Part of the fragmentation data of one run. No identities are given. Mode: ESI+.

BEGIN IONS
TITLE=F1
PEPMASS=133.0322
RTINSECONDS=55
86.098 999
91.056 298
107.049 163
87.101 56
87.028 45
119.052 26
END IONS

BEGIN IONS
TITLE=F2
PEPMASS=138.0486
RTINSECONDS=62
110.036 999
119.036 919
94.041 225
82.041 187
92.026 145
120.021 110
111.038 85
138.047 84
136.062 40
83.024 26
95.043 23
93.006 21
END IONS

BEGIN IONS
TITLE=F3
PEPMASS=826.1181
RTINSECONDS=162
622.028 999
188.070 337
623.030 155
205.097 140
189.074 47
624.033 21
END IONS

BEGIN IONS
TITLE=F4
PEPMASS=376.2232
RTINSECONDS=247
229.154 999
120.081 949
86.098 659
185.165 424
188.070 221
230.158 152
217.134 126
166.086 106
121.086 85
129.101 82
143.120 78
183.148 73
173.128 72
146.061 64
84.082 63
172.115 60
213.158 52
233.164 51
110.072 41
279.169 34
159.089 34
189.074 34
169.135 32
245.130 32
376.224 32
136.076 30
170.059 26
263.146 25
END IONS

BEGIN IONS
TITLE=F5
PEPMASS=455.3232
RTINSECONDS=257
229.154 999
86.098 211
230.158 118
199.180 117
120.081 85
184.073 59
183.149 48
188.072 47
211.144 47
110.071 42
187.144 41
159.092 39
130.064 28
166.086 26
438.204 25
116.071 24
342.236 23
102.057 22
231.160 22
229.126 22
136.074 22
215.139 21
END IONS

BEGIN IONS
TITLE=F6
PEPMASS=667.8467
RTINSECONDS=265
229.154 999
223.107 524
228.135 296
183.150 296
120.082 283
86.098 281
251.102 262
136.077 246
200.140 215
439.291 212
233.149 205
554.327 170
380.143 155
211.143 154
272.162 147
229.117 140
201.124 130
245.126 126
441.254 126
215.139 125
217.081 121
440.293 120
438.270 119
325.188 116
102.057 113
197.129 111
187.145 105
287.133 100
END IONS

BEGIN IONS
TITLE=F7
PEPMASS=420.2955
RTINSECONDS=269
420.295 999
418.280 226
236.149 126
144.102 71
100.114 30
188.071 29
149.132 26
110.073 25
120.080 24
162.109 16
86.099 16
159.089 13
237.152 12
97.066 12
130.065 12
183.148 11
95.086 11
83.087 10
167.143 10
208.105 9
259.200 8
93.070 7
81.069 7
129.102 7
145.108 7
END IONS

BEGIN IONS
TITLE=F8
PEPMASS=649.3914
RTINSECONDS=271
272.161 999
215.138 486
187.144 475
371.229 385
343.233 360
279.169 184
86.097 163
129.102 159
466.303 153
270.181 153
484.311 126
136.075 107
353.223 94
649.387 90
273.161 87
188.147 87
372.230 87
120.081 75
157.096 75
185.165 71
344.236 68
271.185 56
456.319 56
229.153 54
280.174 53
201.123 44
274.163 43
467.303 43
END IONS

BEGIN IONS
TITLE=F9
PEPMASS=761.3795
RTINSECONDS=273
217.081 999
245.076 623
741.460 469
181.059 243
374.118 215
86.099 210
293.113 196
199.071 194
380.146 186
120.080 175
136.076 173
742.471 161
223.106 159
251.103 148
229.118 143
185.128 140
191.118 131
443.140 128
102.054 118
243.137 106
219.112 99
201.124 94
318.180 91
461.148 89
197.130 89
348.152 88
641.868 78
362.145 77
END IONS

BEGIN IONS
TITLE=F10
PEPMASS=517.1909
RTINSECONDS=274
419.212 999
363.189 668
345.177 601
437.224 436
499.180 376
517.189 314
420.220 198
120.082 197
86.097 118
346.180 105
438.229 85
159.090 84
364.186 76
229.156 75
500.183 70
201.121 66
136.075 59
129.103 56
182.079 54
177.100 53
122.976 51
109.102 49
436.272 48
501.182 48
END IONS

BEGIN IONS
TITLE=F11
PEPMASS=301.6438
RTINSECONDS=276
184.074 999
125.000 455
261.120 416
104.108 414
86.098 367
233.088 328
104.969 277
219.076 277
247.104 253
275.134 212
122.978 157
102.954 133
98.984 129
166.063 99
185.075 93
155.011 88
107.085 73
210.111 61
100.939 59
126.003 52
END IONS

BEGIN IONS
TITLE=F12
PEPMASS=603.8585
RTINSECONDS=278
229.155 999
199.181 447
86.098 252
227.174 207
376.224 204
120.081 201
147.076 169
308.197 164
421.281 132
183.149 131
230.158 120
211.144 118
245.127 116
215.139 109
419.213 109
187.145 95
534.362 67
233.165 67
535.325 63
217.134 59
363.186 56
171.113 55
201.124 53
261.159 48
279.165 48
543.211 45
328.224 44
102.055 43
END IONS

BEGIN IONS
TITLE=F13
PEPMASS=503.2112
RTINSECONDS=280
347.193 999
421.230 794
501.192 661
483.183 345
348.195 245
423.249 174
422.235 167
503.209 133
403.221 113
86.098 97
485.197 96
484.192 74
331.196 71
155.009 65
199.180 63
122.978 62
120.082 59
233.165 56
98.985 54
104.971 54
405.235 48
129.101 47
424.247 47
329.181 41
129.068 38
227.178 38
END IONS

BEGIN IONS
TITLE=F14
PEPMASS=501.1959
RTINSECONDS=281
347.193 999
421.229 743
501.194 597
483.184 246
422.233 166
348.194 156
403.220 118
98.985 79
122.980 59
423.239 58
484.187 53
104.969 50
385.206 33
155.010 32
404.224 28
110.073 27
329.180 25
349.202 24
86.098 23
END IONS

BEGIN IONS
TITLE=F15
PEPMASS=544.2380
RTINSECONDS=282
347.193 999
421.230 928
501.195 879
483.186 507
348.194 206
422.234 202
502.200 192
544.238 175
403.219 122
484.186 110
415.320 68
397.312 64
503.210 53
155.010 50
372.222 44
385.208 44
349.197 43
404.224 36
156.032 36
121.970 35
423.244 32
122.979 31
104.968 29
329.185 29
157.101 21
159.092 20
END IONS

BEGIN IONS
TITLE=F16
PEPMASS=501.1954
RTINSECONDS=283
347.193 999
421.228 658
501.198 500
483.184 217
348.198 183
422.230 126
86.098 85
403.219 77
136.077 71
484.189 64
120.082 63
95.087 48
110.074 47
129.103 45
498.297 40
END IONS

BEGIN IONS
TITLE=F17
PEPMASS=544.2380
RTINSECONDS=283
421.230 999
347.193 857
501.195 822
483.183 468
348.196 257
502.200 224
544.238 211
422.231 196
484.190 150
403.221 100
329.185 89
397.307 86
156.033 82
349.198 62
335.240 57
404.223 56
415.321 49
104.970 46
503.204 44
184.076 41
129.106 39
431.320 36
485.195 36
215.140 35
169.092 33
445.173 33
109.101 31
122.981 30
END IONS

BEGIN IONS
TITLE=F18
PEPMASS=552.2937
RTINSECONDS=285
184.073 999
552.292 250
104.108 104
377.228 85
185.076 72
534.283 48
125.001 39
258.109 38
378.231 32
277.180 28
86.099 27
333.059 24
END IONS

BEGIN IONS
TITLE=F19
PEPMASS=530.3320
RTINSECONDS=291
530.333 999
512.323 245
513.325 82
156.033 70
137.060 55
236.149 49
277.180 31
494.294 27
144.101 27
100.113 18
339.268 13
249.186 12
397.309 12
514.326 11
495.298 11
415.319 11
138.022 9
111.045 8
161.133 7
433.330 7
237.155 7
149.132 7
231.174 7
238.075 7
203.180 6
175.146 6
135.118 6
145.103 6
END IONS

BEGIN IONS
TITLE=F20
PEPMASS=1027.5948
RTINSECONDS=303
528.297 999
510.289 986
156.033 433
511.290 341
464.283 332
529.302 325
512.297 126
530.301 98
465.285 84
399.327 71
550.279 70
492.283 69
479.283 47
466.296 44
513.285 43
355.266 34
337.252 34
449.342 31
158.028 29
157.035 28
417.336 26
572.264 26
381.312 25
138.021 25
493.278 24
480.277 23
526.282 23
560.330 22
END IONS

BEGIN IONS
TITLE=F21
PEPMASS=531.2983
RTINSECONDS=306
399.326 999
156.032 626
417.335 475
415.321 352
184.074 338
433.331 303
397.311 286
529.349 250
159.116 249
400.330 228
381.317 211
255.210 203
253.196 166
138.023 160
213.162 120
418.340 116
161.132 114
147.116 113
173.132 100
157.101 95
398.316 94
215.183 91
125.098 86
283.244 85
109.101 77
510.290 74
135.118 74
162.020 70
END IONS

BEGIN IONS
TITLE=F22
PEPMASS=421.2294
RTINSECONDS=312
421.229 999
347.192 886
348.196 193
402.263 168
104.969 142
122.979 109
403.268 48
95.085 30
349.201 29
121.972 26
374.270 23
102.954 23
81.070 21
134.979 18
END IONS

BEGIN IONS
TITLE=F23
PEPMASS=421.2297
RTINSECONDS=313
421.230 999
347.192 889
104.969 172
348.197 168
122.979 131
402.266 129
95.086 56
403.266 35
121.971 31
349.201 27
109.102 23
102.952 19
81.071 18
134.979 18
END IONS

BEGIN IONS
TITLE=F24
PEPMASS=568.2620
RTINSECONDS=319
568.261 999
550.252 234
451.304 211
554.369 143
551.257 119
418.281 99
495.296 90
184.074 71
532.244 67
533.246 35
185.078 35
552.251 33
566.315 29
566.243 28
323.182 26
END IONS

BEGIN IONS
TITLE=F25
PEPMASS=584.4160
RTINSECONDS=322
566.405 999
584.415 446
567.409 393
568.410 72
331.262 52
236.147 35
303.266 25
END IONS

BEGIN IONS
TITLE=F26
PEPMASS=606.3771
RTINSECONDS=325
184.074 999
588.365 424
104.108 220
528.402 146
606.379 102
589.367 100
185.076 55
86.099 38
258.110 34
590.376 34
529.409 29
239.197 26
570.360 24
348.257 23
END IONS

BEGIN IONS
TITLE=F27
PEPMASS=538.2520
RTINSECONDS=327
538.251 999
520.242 258
502.231 131
521.244 94
184.071 94
461.324 71
303.224 47
401.338 41
236.145 37
536.235 35
520.361 33
455.311 32
400.333 30
381.310 27
435.312 26
503.234 26
524.353 22
522.253 22
255.209 20
441.332 20
484.328 20
504.269 20
486.267 19
END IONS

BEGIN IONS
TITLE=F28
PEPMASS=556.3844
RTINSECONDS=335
538.374 999
475.339 586
539.377 365
184.073 272
476.343 179
457.329 148
303.232 142
540.379 61
104.108 60
435.312 58
458.331 45
439.319 38
477.346 36
304.235 33
236.149 29
151.113 24
275.236 23
END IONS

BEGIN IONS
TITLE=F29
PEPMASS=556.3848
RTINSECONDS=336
538.374 999
475.339 681
539.378 359
457.330 290
476.343 207
184.073 154
303.232 151
458.331 79
540.379 67
439.318 65
435.310 43
275.238 43
304.235 40
104.109 37
477.344 35
236.150 34
498.340 22
459.336 20
END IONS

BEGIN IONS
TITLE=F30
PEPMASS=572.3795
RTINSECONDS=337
572.379 999
540.353 245
541.357 92
236.149 49
137.059 32
305.211 30
144.102 26
184.073 21
542.357 18
553.256 16
100.112 12
259.206 10
475.342 8
145.103 7
133.102 7
149.098 7
142.940 6
473.297 6
306.214 6
179.108 5
END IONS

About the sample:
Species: Kyphosus hawaiiensis
MS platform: maXis
Preparation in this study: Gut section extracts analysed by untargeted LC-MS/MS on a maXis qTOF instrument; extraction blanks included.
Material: gut (foregut or midgut)
Setting: farmed
Treatment: Sargassum diet
Title: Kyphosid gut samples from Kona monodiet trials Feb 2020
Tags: fish, seaweed, digestion, metabolomics
